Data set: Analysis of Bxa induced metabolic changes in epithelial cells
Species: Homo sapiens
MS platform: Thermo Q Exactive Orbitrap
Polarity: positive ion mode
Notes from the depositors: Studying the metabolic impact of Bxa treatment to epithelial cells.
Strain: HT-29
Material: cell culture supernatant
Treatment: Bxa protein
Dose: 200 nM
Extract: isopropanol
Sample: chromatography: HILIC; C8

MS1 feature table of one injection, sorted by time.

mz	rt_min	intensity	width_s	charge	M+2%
169.036	4.26	1.4e5	12	-	-
448.051	4.26	1.4e5	65	-	-
712.069	4.26	1.3e5	57	-	-
289.041	4.26	1.1e5	55	-	-
710.071	4.26	6.3e4	46	-	-
608.060	4.26	2.5e4	31	-	-
79.008	4.26	2.2e4	99	-	-
79.452	4.26	2.1e4	99	-	-
444.057	4.26	1.9e5	66	-	-
79.229	4.26	3.5e4	105	-	-
606.063	4.26	3.4e4	43	-	-
420.551	4.26	3.2e4	38	-	-
196.170	4.27	1.6e5	5	-	-
505.049	4.27	2.3e4	47	-	-
181.038	4.28	1.2e5	5	-	-
628.500	4.28	2.4e4	18	-	-
153.041	4.28	3.5e4	11	-	-
472.556	4.28	3.5e4	35	-	-
397.045	4.28	2.7e4	44	-	-
557.446	4.28	1.9e4	26	-	-
285.083	4.29	2.9e4	12	-	-
367.548	4.30	3.2e4	14	-	-
551.062	4.30	1.4e5	52	-	-
353.048	4.30	3.0e4	32	-	-
417.555	4.30	2.8e4	43	-	-
556.055	4.31	7.9e4	44	-	-
364.552	4.31	4.7e4	42	-	-
600.469	4.31	4.6e4	32	-	-
71.037	4.31	3.1e4	45	-	-
296.135	4.31	2.1e4	9	-	-
181.038	4.32	1.2e5	5	-	-
365.551	4.32	6.3e4	37	-	-
615.488	4.32	2.3e4	23	1	-
196.170	4.32	1.5e5	2	-	-
495.064	4.32	5.4e4	47	-	-
366.549	4.32	5.2e4	39	-	-
687.216	4.32	4.1e4	5	1	-
447.053	4.32	4.0e4	52	-	-
79.230	4.32	2.6e4	107	-	-
723.053	4.32	2.0e4	53	-	-
288.299	4.33	2.3e4	4	-	-
337.052	4.33	4.9e4	45	-	-
100.076	4.33	4.8e4	8	-	-
450.048	4.34	5.4e4	50	-	-
353.117	4.34	4.7e4	7	1	-
291.038	4.34	1.8e4	49	-	-
544.175	4.34	2.6e4	7	-	-
604.066	4.34	2.1e4	25	-	-
614.484	4.35	7.1e4	25	-	-
196.170	4.36	1.4e5	25	-	-
130.159	4.36	6.6e4	26	-	-
288.282	4.36	2.0e4	3	1	-
339.049	4.38	9.1e4	46	-	-
344.042	4.38	6.1e4	62	-	-
341.046	4.38	3.8e4	45	-	-
288.299	4.38	2.4e4	3	-	-
310.550	4.38	2.3e4	21	-	-
243.098	4.39	2.3e4	9	-	-
288.280	4.40	2.5e4	7	-	-
550.629	4.41	2.6e4	17	-	-
181.038	4.42	1.3e5	22	-	-
232.044	4.42	8.8e4	48	-	-
230.047	4.42	7.5e4	50	-	-
234.041	4.42	4.5e4	43	-	-
194.070	4.42	3.6e4	36	-	-
312.547	4.42	3.2e4	55	-	-
196.067	4.42	3.3e4	38	-	-
309.116	4.44	9.0e4	3	-	-
130.159	4.45	7.3e4	4	-	-
139.050	4.45	1.2e5	2	-	-
309.112	4.45	3.7e4	4	-	-
288.282	4.45	2.9e4	3	-	-
309.110	4.45	2.8e4	4	-	-
323.116	4.45	2.4e4	2	-	-
392.052	4.46	2.1e4	9	-	-
309.137	4.47	1.2e5	10	1	-
233.092	4.47	4.7e4	12	-	-
326.105	4.47	3.4e4	12	-	-
203.053	4.47	3.0e4	12	-	-
139.050	4.47	1.7e5	1	-	-
309.135	4.47	9.5e4	8	1	-
309.143	4.47	3.4e4	14	-	-
368.164	4.49	1.8e5	10	1	-
445.056	4.49	5.9e4	6	-	-
263.121	4.49	5.2e4	12	-	-
658.511	4.49	5.0e4	22	1	-
360.086	4.49	4.9e4	9	-	-
174.058	4.49	4.4e4	10	-	-
322.122	4.49	3.9e4	22	-	-
308.115	4.49	3.8e4	13	-	-
77.281	4.49	3.4e4	11	-	-
288.280	4.49	3.1e4	6	-	-
616.234	4.49	2.2e4	7	-	-
404.141	4.49	1.9e4	8	-	-
139.050	4.49	1.9e5	6	1	-
331.109	4.49	1.1e5	8	1	-
617.247	4.50	3.0e4	5	1	-
173.453	4.50	2.1e4	3	-	-
275.139	4.50	2.0e4	12	-	-
230.141	4.50	9.1e4	11	1	-
